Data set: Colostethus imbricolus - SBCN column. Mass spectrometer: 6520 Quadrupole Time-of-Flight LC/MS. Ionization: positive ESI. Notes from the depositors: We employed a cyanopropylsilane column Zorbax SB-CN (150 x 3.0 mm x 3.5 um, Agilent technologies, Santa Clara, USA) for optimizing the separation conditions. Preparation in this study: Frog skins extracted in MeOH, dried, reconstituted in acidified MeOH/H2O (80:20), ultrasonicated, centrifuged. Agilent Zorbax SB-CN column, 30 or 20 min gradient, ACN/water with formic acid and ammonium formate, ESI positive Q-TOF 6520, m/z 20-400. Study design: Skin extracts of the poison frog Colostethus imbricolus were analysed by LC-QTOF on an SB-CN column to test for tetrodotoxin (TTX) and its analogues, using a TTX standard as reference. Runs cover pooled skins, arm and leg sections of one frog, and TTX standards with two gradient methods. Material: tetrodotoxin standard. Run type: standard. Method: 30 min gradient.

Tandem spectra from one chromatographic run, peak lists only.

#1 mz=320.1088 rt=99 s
strong (>30%): 45.0355 76.9947 95.0826 137.1006 149.0136
medium (5-30%): 46.0372 100.1174 105.0927 143.0883

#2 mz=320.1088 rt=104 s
strong (>30%): 71.0799 89.0643 93.0759 99.0041
medium (5-30%): 43.9915 56.0531 56.0727 59.0557 81.0737 96.0893 128.8964 136.0782 194.2440 222.9811
weak (<5%): 121.0050

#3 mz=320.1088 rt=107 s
strong (>30%): 45.0378 81.0496
medium (5-30%): 79.0543 123.1187 143.0393 212.0184 255.9198 279.7944 303.1554 310.0788

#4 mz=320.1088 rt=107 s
strong (>30%): 45.0363 57.0713
medium (5-30%): 47.9652 85.9636 89.0649 94.0739 234.1395
weak (<5%): 292.8383 313.8805

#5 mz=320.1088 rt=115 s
strong (>30%): 44.0524 55.0554
medium (5-30%): 44.0948 44.1143 55.1249 65.1826 99.0840 106.5438 128.4737 155.3338

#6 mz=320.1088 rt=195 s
strong (>30%): 96.0624 162.0712 284.0809 302.1047 320.1126
medium (5-30%): 45.0367 89.0609 109.0284 124.0543 147.0627 148.0872 150.0686 162.1171 163.0650 174.0634 214.0673 239.0834 254.0718 255.0510 256.0932 284.1315 290.2452
weak (<5%): 135.0793 150.1372 239.9566 302.2505

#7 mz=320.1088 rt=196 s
strong (>30%): 302.1016 320.1134
medium (5-30%): 95.0533 121.0273 136.0495 141.0566 146.0743 149.0952 154.0499 162.0644 178.0653 179.0456 209.0691 218.0547 228.1031 256.1010 267.0612 274.1012 274.2301 284.0834 303.0942
weak (<5%): 60.0593 73.0291 143.0520 150.0642 190.0676 192.0438 242.0582 271.9397 285.0302 285.0749 302.2616

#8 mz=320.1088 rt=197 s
strong (>30%): 162.0675 302.0999 320.1134
medium (5-30%): 43.0297 60.0586 80.0474 108.0451 121.0557 124.0650 134.0710 148.0547 150.0696 152.0857 153.0865 160.0569 161.0621 163.0805 166.0651 174.0599 180.0784 181.0649 192.0856 210.0906 256.0917 274.1004 284.0892 285.0931 302.2690 303.1005 304.1107
weak (<5%): 82.0658 146.0738 196.0634 201.0467 255.0966 302.7723

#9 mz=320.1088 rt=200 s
strong (>30%): 162.0665 302.1011
medium (5-30%): 174.0661 180.0754 200.0472 210.0878 256.0965 284.0879 285.0904 303.1034
weak (<5%): 60.0589 81.0349 161.0614 163.0674 178.0590 192.0557 302.2549

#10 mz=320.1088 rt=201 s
strong (>30%): 302.1012 320.1125
medium (5-30%): 60.0580 162.0678 174.0665 178.0649 179.0747 200.0430 256.0941 274.1068 284.0919 303.1022
weak (<5%): 135.0485 150.0663 164.0757 192.0755 257.0989 285.0874 302.2560 304.1128

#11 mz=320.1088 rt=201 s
strong (>30%): 302.1018 320.1133
medium (5-30%): 60.0592 162.0671 178.0639 179.0719 256.0970 284.0908 303.1028
weak (<5%): 57.0350 123.0536 132.0598 163.0661 164.0811 174.0664 180.0754 192.0733 200.0504 254.0775 302.2524

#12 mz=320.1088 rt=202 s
strong (>30%): 162.0679 302.1009 320.1125
medium (5-30%): 60.0565 134.0746 163.0700 179.0710 200.0454 254.0812 256.0957 284.0918 303.1051
weak (<5%): 125.0450 148.0481 151.0484 161.0597 174.0618 180.0751 302.2566

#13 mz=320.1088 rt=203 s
strong (>30%): 302.1004 320.1134
medium (5-30%): 60.0577 122.0608 150.0558 161.0574 162.0650 178.0639 254.0818 284.0879 285.0946 303.1062
weak (<5%): 119.0614 135.0555 149.0638 151.0476 179.0683 192.0791 302.2565

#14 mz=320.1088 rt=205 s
strong (>30%): 302.1023 320.1128
medium (5-30%): 161.0588 162.0676 163.0704 254.0846 256.0970 284.0909 285.0989 303.1080
weak (<5%): 95.0140 150.0631 174.0668 192.0746 202.0672 236.0653 274.1060 302.2532

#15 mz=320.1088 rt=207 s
strong (>30%): 302.1016
medium (5-30%): 60.0585 95.0520 150.0609 162.0648 174.0681 179.0745 192.0735 196.0657 200.0489 228.0961 254.0747 256.0996 284.0924 285.0937 303.1118
weak (<5%): 45.0361 96.0497 107.0451 121.0434 125.0349 136.0452 161.0616 164.0795 238.0808 302.2547

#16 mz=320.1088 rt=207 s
strong (>30%): 162.0681 302.0998 320.1136
medium (5-30%): 81.0357 148.0527 161.0614 163.0693 178.0598 179.0707 181.0812 256.0974 284.0916 303.1022
weak (<5%): 82.0274 95.0470 140.0691 174.0700 200.0424 201.0288 254.0845

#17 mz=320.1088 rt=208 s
strong (>30%): 162.0698 302.1007
medium (5-30%): 161.0628 178.0627 180.0793 284.0857 285.0843 303.1091
weak (<5%): 55.0222 60.0585 77.0357 79.0452 94.0612 97.0260 106.0692 107.0503 108.0439 147.0732 148.0476 175.0730 192.0745 200.0412 254.0833 255.0906 257.0864 302.2590

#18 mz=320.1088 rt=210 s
strong (>30%): 162.0696 302.1002
medium (5-30%): 60.0579 69.0325 83.0848 134.0760 147.0559 148.0667 151.0437 161.0671 174.0649 180.0737 192.0754 228.0902 254.0837 256.0941 267.0710 284.0938 285.0855 303.1049
weak (<5%): 45.0334 98.0642 100.0556 108.0470 149.9695 150.0519 163.0751 165.0949 166.0645 175.0367 191.0447 203.0608 208.0733 210.0916 219.0616 303.2277

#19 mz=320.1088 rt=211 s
strong (>30%): 302.1011
medium (5-30%): 59.0643 60.0560 86.0636 120.0425 134.0728 150.0664 162.0677 174.0616 179.0673 180.0834 192.0717 195.9890 210.0930 220.0718 238.0869 254.0807 274.1041 284.0956 302.2194 303.1128
weak (<5%): 121.0471 161.0570 163.0718 178.0566 211.0851 213.0840 304.1053

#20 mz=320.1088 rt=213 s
strong (>30%): 162.0653 284.0937 302.1017 303.1010
medium (5-30%): 45.0374 57.0692 60.0608 112.0382 123.1193 140.0704 142.1628 151.0495 156.0595 174.0619 182.0817 194.0912 195.0767 200.0518 206.0610 296.8838 302.2248 302.7719 304.7037
weak (<5%): 58.0657 123.1521 151.1627 162.1836 256.0911 274.1014 296.9310 302.2639 302.8071 303.2661

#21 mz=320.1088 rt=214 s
strong (>30%): 162.0670 284.0894 302.1029
medium (5-30%): 45.0343 60.0589 70.0311 89.0601 125.0521 148.0538 163.0637 164.0393 179.0488 220.0759 242.0674 257.0918 303.1035
weak (<5%): 190.0652 192.0851 267.0479 285.0833 303.2411

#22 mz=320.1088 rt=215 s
strong (>30%): 162.0687 284.0840 302.1020 303.1082
medium (5-30%): 45.0375 79.0560 108.0436 114.0391 123.1232 148.0529 150.0602 161.0624 163.0570 191.0643 200.0477 254.0664 260.0746 267.0646
weak (<5%): 134.0659 162.1653 208.0596 302.2640 302.3317

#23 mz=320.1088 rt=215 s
strong (>30%): 162.0712 302.0948
medium (5-30%): 58.0624 60.0535 100.1097 123.0470 178.0598 190.0662 192.0884 195.0746 220.0663 230.0574 254.0783 284.0885 285.0844 292.1181 302.2553
weak (<5%): 77.9946 163.0846 207.0322 303.1132

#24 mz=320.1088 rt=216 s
strong (>30%): 57.0697 162.0688 302.0943
medium (5-30%): 97.0390 100.0406 104.0496 120.0504 129.0565 133.0201 133.0995 143.0838 147.1133 175.0603 178.0532 184.0532 192.0783 194.0416 202.0680 252.9312 257.0933 284.0874 287.1880 292.1418 304.6820
weak (<5%): 123.0484 147.1887 163.0673 285.7613 299.1720 302.2539

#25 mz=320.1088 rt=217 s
strong (>30%): 43.0546 162.0687 302.1060
medium (5-30%): 86.0590 137.9558 147.1104 154.0402 174.0614 176.0910 178.0635 200.0357 209.1752 211.0784 284.0893 302.2083 303.0708
weak (<5%): 194.0585 302.2645 302.9742 303.6906

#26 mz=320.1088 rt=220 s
strong (>30%): 179.0622 210.0924 284.0892 302.0981 320.1052
medium (5-30%): 55.0318 95.0841 95.1114 162.0714 165.0240 165.0613 174.0708 178.0681 241.1047 256.1103 302.3030 305.0104
weak (<5%): 74.9019 118.8857 178.1118 192.0387 210.1739 210.2258

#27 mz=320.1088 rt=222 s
strong (>30%): 60.0587 191.0629 266.0758 302.1005 303.1167 320.1129
medium (5-30%): 45.0334 45.0530 71.0860 143.1566 150.0588 152.1501 163.0724 167.0294 233.0982 237.2901 238.1696
weak (<5%): 111.0835 237.1916 303.1960 303.2543

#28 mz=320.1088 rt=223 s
strong (>30%): 85.0726 162.0627 209.0822 302.1041 303.8080
medium (5-30%): 85.1106 100.9126 136.0597 167.0791 211.1562 303.9892 304.9943

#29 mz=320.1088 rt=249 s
strong (>30%): 91.0572 192.0743
medium (5-30%): 89.0617 89.1171 137.0906 179.9067 205.9835
weak (<5%): 122.1581

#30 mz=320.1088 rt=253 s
strong (>30%): 45.0359 57.0734
medium (5-30%): 45.0552 45.0718 63.0511 71.0874 162.0694 227.0673 243.8117 302.1041
